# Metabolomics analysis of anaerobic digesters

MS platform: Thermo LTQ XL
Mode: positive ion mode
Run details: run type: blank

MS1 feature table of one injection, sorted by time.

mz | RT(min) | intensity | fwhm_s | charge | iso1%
362.025 | 10.27 | 1.1e4 | 8 | - | -
136.940 | 10.29 | 2.0e5 | 23 | - | -
288.121 | 10.29 | 1.2e4 | 21 | - | -
119.089 | 10.29 | 8.4e3 | 10 | - | -
378.321 | 10.30 | 8.3e3 | 17 | - | -
83.060 | 10.32 | 8.2e3 | 42 | - | -
123.091 | 10.33 | 1.8e5 | 6 | - | -
146.093 | 10.33 | 2.0e4 | 9 | - | -
289.112 | 10.33 | 2.0e4 | 12 | - | -
324.060 | 10.33 | 1.5e4 | 29 | - | -
164.079 | 10.33 | 1.0e4 | 37 | - | -
601.189 | 10.33 | 9.4e3 | 11 | - | -
325.073 | 10.35 | 7.6e4 | 24 | - | -
297.991 | 10.35 | 2.3e4 | 42 | - | -
610.179 | 10.35 | 1.2e4 | 21 | - | -
158.984 | 10.35 | 8.9e3 | 15 | - | -
466.622 | 10.35 | 8.0e3 | 8 | - | -
114.893 | 10.35 | 7.0e3 | 14 | - | -
286.127 | 10.36 | 2.5e4 | 10 | - | -
326.067 | 10.38 | 6.3e4 | 18 | - | -
286.107 | 10.38 | 5.4e4 | 36 | - | -
436.253 | 10.38 | 7.1e3 | 6 | - | -
164.107 | 10.39 | 6.4e4 | 25 | - | -
286.123 | 10.39 | 4.2e4 | 7 | - | -
164.116 | 10.39 | 2.5e4 | 22 | - | -
199.180 | 10.39 | 1.3e4 | 5 | - | -
287.121 | 10.39 | 1.1e4 | 7 | - | -
60.043 | 10.39 | 1.1e4 | 12 | - | -
79.991 | 10.39 | 7.2e3 | 10 | - | -
164.114 | 10.41 | 4.3e4 | 4 | - | -
112.896 | 10.41 | 1.6e4 | 30 | - | -
182.031 | 10.41 | 9.4e3 | 19 | - | -
165.109 | 10.42 | 1.8e5 | 13 | - | -
450.649 | 10.42 | 1.5e4 | 12 | - | -
146.095 | 10.42 | 1.1e4 | 11 | - | -
354.941 | 10.42 | 1.1e4 | 12 | - | -
324.061 | 10.44 | 1.5e4 | 6 | - | -
131.162 | 10.44 | 9.5e3 | 10 | - | -
306.264 | 10.44 | 7.9e3 | 14 | - | -
59.047 | 10.44 | 7.2e3 | 6 | - | -
60.063 | 10.45 | 1.6e4 | 7 | - | -
286.093 | 10.45 | 1.1e4 | 29 | - | -
150.094 | 10.47 | 1.4e4 | 32 | - | -
146.099 | 10.47 | 1.1e4 | 15 | - | -
274.274 | 10.47 | 1.1e4 | 15 | - | -
362.025 | 10.47 | 7.3e3 | 10 | - | -
286.130 | 10.48 | 1.0e4 | 8 | - | -
222.152 | 10.50 | 1.5e4 | 28 | - | -
480.280 | 10.50 | 9.9e3 | 17 | - | -
399.999 | 10.50 | 7.2e3 | 6 | - | -
123.091 | 10.51 | 2.6e5 | 13 | - | -
81.987 | 10.51 | 4.1e4 | 9 | - | -
269.098 | 10.53 | 1.2e4 | 24 | - | -
180.987 | 10.53 | 9.2e3 | 12 | - | -
165.109 | 10.56 | 1.3e5 | 4 | - | -
59.061 | 10.56 | 3.6e4 | 4 | - | -
79.990 | 10.56 | 1.9e4 | 8 | - | -
164.114 | 10.57 | 4.2e4 | 8 | - | -
104.992 | 10.59 | 1.8e5 | 9 | - | -
286.107 | 10.59 | 6.3e4 | 30 | - | -
81.987 | 10.59 | 4.0e4 | 13 | - | -
239.106 | 10.59 | 3.8e4 | 16 | - | -
595.197 | 10.59 | 8.5e3 | 13 | - | -
194.641 | 10.59 | 8.5e3 | 58 | - | -
464.305 | 10.59 | 6.7e3 | 20 | - | -
419.276 | 10.60 | 2.6e4 | 17 | - | -
330.077 | 10.60 | 1.8e4 | 21 | - | -
80.993 | 10.60 | 1.4e4 | 82 | - | -
406.072 | 10.60 | 1.0e4 | 33 | - | -
243.287 | 10.60 | 9.0e3 | 16 | - | -
305.157 | 10.60 | 6.3e3 | 7 | - | -
267.171 | 10.60 | 6.0e3 | 4 | - | -
158.996 | 10.62 | 7.0e4 | 52 | - | -
286.098 | 10.62 | 2.7e4 | 17 | - | -
151.096 | 10.62 | 1.1e4 | 24 | - | -
406.202 | 10.62 | 9.7e3 | 17 | - | -
546.399 | 10.62 | 7.3e3 | 12 | - | -
289.113 | 10.63 | 2.1e4 | 18 | - | -
266.157 | 10.63 | 1.2e4 | 24 | - | -
164.121 | 10.63 | 8.9e3 | 16 | - | -
165.109 | 10.64 | 1.4e5 | 8 | - | -
254.157 | 10.64 | 8.3e3 | 15 | - | -
193.144 | 10.64 | 8.1e3 | 10 | - | -
120.966 | 10.66 | 3.3e5 | 26 | - | -
82.026 | 10.66 | 8.7e3 | 21 | - | -
384.025 | 10.66 | 8.6e3 | 30 | - | -
308.087 | 10.66 | 7.4e3 | 7 | - | -
386.072 | 10.66 | 5.7e3 | 5 | - | -
310.092 | 10.67 | 5.1e4 | 34 | - | -
507.328 | 10.67 | 1.7e4 | 64 | - | -
571.219 | 10.67 | 1.4e4 | 19 | - | -
390.098 | 10.67 | 9.2e3 | 8 | - | -
451.149 | 10.67 | 8.8e3 | 10 | - | -
360.958 | 10.67 | 8.3e3 | 12 | - | -
146.018 | 10.67 | 7.1e3 | 10 | - | -
178.125 | 10.69 | 5.1e4 | 89 | - | -
105.042 | 10.69 | 3.0e4 | 35 | - | -
458.635 | 10.69 | 2.5e4 | 18 | - | -
202.969 | 10.69 | 2.2e4 | 24 | - | -
146.094 | 10.69 | 1.3e4 | 9 | - | -
124.094 | 10.69 | 1.0e4 | 8 | - | -
59.073 | 10.69 | 5.9e3 | 17 | - | -
309.098 | 10.70 | 6.3e4 | 50 | - | -
288.118 | 10.70 | 3.1e4 | 6 | - | -
463.302 | 10.70 | 3.0e4 | 16 | - | -
186.995 | 10.70 | 2.5e4 | 18 | - | -
96.921 | 10.70 | 2.2e4 | 6 | - | -
382.028 | 10.70 | 1.7e4 | 37 | - | -
366.054 | 10.70 | 8.7e3 | 30 | - | -
80.947 | 10.70 | 8.7e3 | 20 | - | -
455.347 | 10.70 | 8.5e3 | 16 | - | -
611.171 | 10.70 | 8.1e3 | 26 | - | -
240.999 | 10.72 | 3.2e4 | 29 | - | -
104.992 | 10.73 | 3.1e5 | 13 | - | -
180.978 | 10.73 | 7.9e4 | 44 | - | -
165.013 | 10.73 | 1.8e4 | 24 | - | -
594.204 | 10.73 | 1.4e4 | 53 | - | -
308.102 | 10.73 | 1.2e4 | 20 | - | -
546.398 | 10.73 | 8.6e3 | 4 | - | -
524.304 | 10.73 | 6.3e3 | 5 | - | -
346.051 | 10.75 | 2.0e4 | 24 | - | -
153.089 | 10.75 | 1.0e4 | 12 | - | -
399.999 | 10.75 | 6.9e3 | 9 | - | -
326.067 | 10.76 | 6.5e4 | 22 | 1 | 16
81.987 | 10.76 | 3.9e4 | 14 | - | -
193.144 | 10.76 | 7.9e3 | 6 | - | -
262.981 | 10.78 | 3.0e4 | 18 | - | -
164.116 | 10.78 | 2.0e4 | 8 | - | -
59.061 | 10.78 | 1.1e4 | 7 | - | -
459.137 | 10.79 | 1.5e4 | 38 | - | -
324.061 | 10.79 | 1.4e4 | 11 | - | -
310.099 | 10.79 | 1.0e4 | 26 | - | -
98.975 | 10.79 | 8.3e3 | 10 | - | -
391.284 | 10.81 | 8.9e3 | 12 | - | -
451.646 | 10.81 | 6.5e3 | 4 | - | -
96.922 | 10.82 | 1.5e4 | 12 | - | -
114.091 | 10.82 | 1.4e4 | 30 | - | -
308.088 | 10.82 | 1.3e4 | 8 | - | -
261.130 | 10.82 | 9.1e3 | 11 | - | -
305.157 | 10.84 | 9.0e3 | 6 | - | -
136.940 | 10.85 | 1.3e5 | 21 | - | -
406.203 | 10.85 | 9.0e3 | 9 | - | -
255.600 | 10.85 | 7.3e3 | 29 | - | -
193.142 | 10.85 | 6.2e3 | 24 | - | -
326.067 | 10.87 | 6.6e4 | 23 | - | -
507.328 | 10.87 | 1.8e4 | 38 | - | -
60.057 | 10.87 | 7.3e3 | 16 | - | -
362.025 | 10.87 | 6.8e3 | 7 | - | -
158.986 | 10.87 | 6.1e3 | 13 | - | -
104.992 | 10.88 | 1.7e5 | 8 | - | -
122.964 | 10.90 | 1.3e4 | 46 | - | -
450.649 | 10.91 | 1.9e4 | 35 | - | -
286.133 | 10.91 | 9.3e3 | 8 | - | -
199.180 | 10.91 | 8.3e3 | 12 | - | -
139.991 | 10.91 | 5.4e3 | 12 | - | -
118.086 | 10.93 | 1.2e5 | 20 | - | -
286.122 | 10.93 | 4.4e4 | 9 | - | -
158.912 | 10.93 | 2.9e4 | 13 | - | -
263.178 | 10.93 | 2.0e4 | 12 | - | -
142.938 | 10.93 | 1.7e4 | 10 | - | -
153.090 | 10.93 | 1.3e4 | 6 | - | -
270.094 | 10.93 | 1.1e4 | 39 | - | -
174.886 | 10.94 | 1.9e4 | 26 | - | -
218.974 | 10.94 | 1.5e4 | 19 | - | -
237.969 | 10.94 | 1.4e4 | 11 | - | -
133.027 | 10.94 | 1.2e4 | 4 | - | -
180.894 | 10.94 | 9.5e3 | 11 | - | -
286.097 | 10.96 | 2.6e4 | 10 | - | -
288.120 | 10.96 | 1.7e4 | 8 | - | -
286.091 | 10.96 | 1.4e4 | 15 | - | -
196.868 | 10.96 | 1.4e4 | 21 | - | -
117.113 | 10.96 | 1.3e4 | 67 | - | -
398.002 | 10.96 | 1.0e4 | 6 | - | -
141.113 | 10.96 | 1.0e4 | 17 | - | -
459.993 | 10.96 | 7.9e3 | 8 | - | -
593.201 | 10.97 | 5.2e4 | 38 | - | -
268.097 | 10.97 | 4.7e4 | 9 | - | -
346.163 | 10.97 | 3.4e4 | 7 | - | -
164.140 | 10.97 | 1.5e4 | 17 | - | -
281.189 | 10.97 | 1.5e4 | 11 | - | -
66.149 | 10.97 | 1.1e4 | 132 | - | -
146.099 | 10.97 | 1.0e4 | 23 | - | -
165.109 | 10.99 | 2.6e5 | 42 | - | -
449.216 | 10.99 | 4.4e4 | 53 | - | -
372.347 | 10.99 | 1.2e4 | 11 | - | -
306.263 | 10.99 | 1.1e4 | 28 | - | -
207.159 | 10.99 | 9.2e3 | 32 | - | -
328.064 | 10.99 | 8.2e3 | 5 | - | -
64.017 | 10.99 | 7.6e3 | 7 | - | -
370.295 | 11.00 | 1.5e4 | 48 | - | -
324.086 | 11.00 | 7.3e3 | 7 | - | -
571.218 | 11.02 | 1.4e4 | 20 | - | -
444.018 | 11.02 | 1.1e4 | 21 | - | -
326.067 | 11.03 | 7.8e4 | 13 | - | -
266.157 | 11.03 | 1.2e4 | 52 | - | -
164.104 | 11.05 | 2.6e4 | 19 | - | -
242.087 | 11.05 | 2.0e4 | 53 | - | -
286.044 | 11.05 | 1.2e4 | 25 | - | -
324.075 | 11.06 | 2.1e4 | 14 | - | -
324.060 | 11.06 | 2.1e4 | 12 | - | -
